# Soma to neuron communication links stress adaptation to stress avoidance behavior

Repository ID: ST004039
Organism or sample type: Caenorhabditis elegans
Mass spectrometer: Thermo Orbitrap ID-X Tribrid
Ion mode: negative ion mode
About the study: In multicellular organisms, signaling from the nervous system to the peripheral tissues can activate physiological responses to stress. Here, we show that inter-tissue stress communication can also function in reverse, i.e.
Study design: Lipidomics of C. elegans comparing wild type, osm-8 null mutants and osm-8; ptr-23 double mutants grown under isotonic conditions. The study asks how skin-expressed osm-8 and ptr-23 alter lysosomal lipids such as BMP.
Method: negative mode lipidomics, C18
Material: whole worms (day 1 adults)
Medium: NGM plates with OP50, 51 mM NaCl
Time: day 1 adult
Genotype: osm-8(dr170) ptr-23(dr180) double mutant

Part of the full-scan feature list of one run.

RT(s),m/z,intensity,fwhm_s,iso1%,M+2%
398,497.3844,4.2e4,24,-,-
398,281.1030,4.1e4,34,-,-
400,559.3123,6.0e4,30,-,-
400,346.1585,5.5e4,175,-,-
400,527.2858,4.4e4,26,-,-
400,888.5215,4.2e4,15,-,-
400,453.3946,4.0e4,15,-,-
401,620.4141,2.6e5,6,-,-
401,774.5288,9.2e4,34,-,-
401,314.0098,5.0e4,79,-,-
401,1048.5498,4.8e4,18,-,-
401,912.5966,4.7e4,9,-,-
403,381.3008,4.5e4,30,-,-
403,509.2603,4.0e4,17,-,-
405,564.4264,6.6e4,6,-,-
405,383.3163,4.2e4,11,-,-
405,898.5799,4.0e4,6,-,-
405,459.1869,3.9e4,32,-,-
406,844.5694,1.3e5,8,43,-
406,880.5698,7.6e4,17,74,-
406,910.5807,6.2e4,8,-,-
406,773.5165,5.5e4,26,-,-
406,768.4813,4.1e4,8,-,-
408,845.5061,1.4e5,9,59,-
408,878.5541,5.7e4,6,-,-
409,750.5341,2.0e5,6,47,-
409,784.5127,1.5e5,12,52,-
409,302.1690,4.4e4,58,-,-
411,593.2817,4.7e4,12,-,-
412,888.5963,1.4e5,14,54,-
412,705.4496,1.1e5,11,48,-
412,810.5066,8.8e4,8,-,-
412,794.4969,8.4e4,8,-,-
414,445.3532,1.4e5,8,-,-
414,954.5461,6.3e4,8,-,-
415,900.5960,7.3e4,8,-,-
415,313.0784,5.9e4,9,-,-
417,818.4969,9.7e4,6,-,-
417,712.5513,8.2e4,9,-,-
418,776.5478,1.3e5,8,-,-
418,523.3617,5.5e4,9,-,-
418,1024.5497,5.2e4,21,-,-
418,760.5490,4.9e4,6,-,-
418,453.2339,4.2e4,20,-,-
418,345.1188,3.9e4,61,-,-
420,863.5195,8.5e4,17,53,-
421,775.4547,9.8e4,9,-,-
421,583.1890,6.2e4,12,-,-
421,457.3167,4.5e4,93,-,-
421,922.5595,4.5e4,8,-,-
421,409.3319,4.4e4,46,-,-
421,476.2580,4.2e4,23,-,-
423,645.2953,1.3e5,15,49,33
423,846.5282,1.2e5,11,49,-
423,339.3265,1.2e5,55,-,-
423,419.2646,8.5e4,468,-,-
423,411.3112,5.4e4,69,-,-
423,577.2862,5.2e4,151,-,-
423,397.2956,5.1e4,113,-,-
423,357.2643,5.1e4,190,-,-
423,367.1758,4.7e4,72,-,-
423,483.3687,4.4e4,8,-,-
423,301.0928,4.4e4,56,-,-
424,942.5462,3.5e5,20,62,21
424,796.5127,2.0e5,9,38,-
424,760.5128,1.7e5,12,52,-
424,517.2287,6.0e4,91,-,-
424,416.2004,4.4e4,52,-,-
424,371.1342,4.3e4,49,-,-
424,490.2735,3.9e4,12,-,-
426,499.2545,6.5e4,603,-,-
426,513.3066,5.3e4,24,-,-
426,904.5307,5.1e4,11,-,-
426,561.2551,4.8e4,32,-,-
426,491.2131,4.5e4,50,-,-
427,515.4315,5.8e4,6,-,-
427,479.2495,5.2e4,56,-,-
429,778.5017,1.0e5,8,-,-
429,756.5173,7.8e4,9,-,-
429,477.1974,4.3e4,24,-,-
430,930.5468,8.3e4,6,45,-
430,415.3426,6.5e4,6,-,-
430,323.2954,5.2e4,6,-,-
432,503.2135,1.3e5,17,31,-
432,465.3560,9.8e4,12,-,-
432,509.2601,4.6e4,53,-,-
432,549.2550,4.2e4,8,-,-
432,270.2155,3.9e4,17,-,-
433,507.3664,2.2e5,8,34,-
433,429.3217,4.2e4,40,-,-
433,471.3326,4.0e4,14,-,-
435,423.3840,1.4e5,11,-,-
435,657.5097,1.3e5,8,40,-
435,397.3319,9.6e4,15,35,-
435,889.5345,8.2e4,14,81,-
435,593.3178,5.6e4,17,-,-
435,359.2436,5.2e4,227,-,-
435,537.2553,5.1e4,12,-,-
435,471.2961,4.4e4,65,-,-
435,573.2913,4.3e4,49,-,-
